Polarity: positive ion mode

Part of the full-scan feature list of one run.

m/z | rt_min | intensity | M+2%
101.071 | 11.86 | 2.0e1 | -
111.521 | 11.87 | 5.6e1 | -
159.973 | 11.87 | 2.0e1 | -
108.964 | 11.90 | 6.1e0 | -
112.113 | 11.90 | 5.1e0 | -
112.516 | 11.91 | 2.4e1 | -
379.291 | 11.91 | 1.3e1 | -
188.967 | 11.91 | 1.2e1 | -
109.523 | 11.91 | 8.1e0 | -
169.974 | 11.91 | 1.4e1 | -
142.979 | 11.91 | 1.4e1 | -
110.520 | 11.91 | 9.7e0 | -
143.958 | 11.93 | 4.1e1 | -
125.962 | 11.93 | 1.5e1 | -
185.999 | 11.93 | 7.1e0 | -
114.955 | 11.93 | 3.0e0 | -
111.519 | 11.94 | 5.7e1 | -
115.970 | 11.94 | 2.1e1 | -
406.817 | 11.94 | 3.0e0 | -
140.990 | 11.95 | 3.4e1 | -
186.967 | 11.96 | 8.4e1 | -
165.985 | 11.96 | 3.1e1 | -
115.967 | 11.96 | 1.7e1 | -
100.007 | 11.96 | 1.1e1 | -
113.017 | 11.97 | 3.1e1 | -
111.897 | 11.97 | 5.1e0 | -
415.302 | 11.97 | 3.8e1 | -
156.979 | 11.97 | 1.7e1 | -
313.236 | 11.98 | 7.1e1 | -
371.271 | 11.98 | 3.3e1 | -
102.032 | 11.99 | 1.4e1 | -
144.987 | 11.99 | 1.4e1 | -
185.967 | 11.99 | 6.1e0 | -
166.944 | 12.00 | 5.1e0 | -
445.308 | 12.03 | 7.1e1 | -
497.339 | 12.03 | 1.4e1 | -
504.328 | 12.04 | 7.3e0 | -
141.960 | 12.05 | 8.1e1 | -
496.328 | 12.05 | 4.0e1 | -
154.984 | 12.05 | 3.9e1 | -
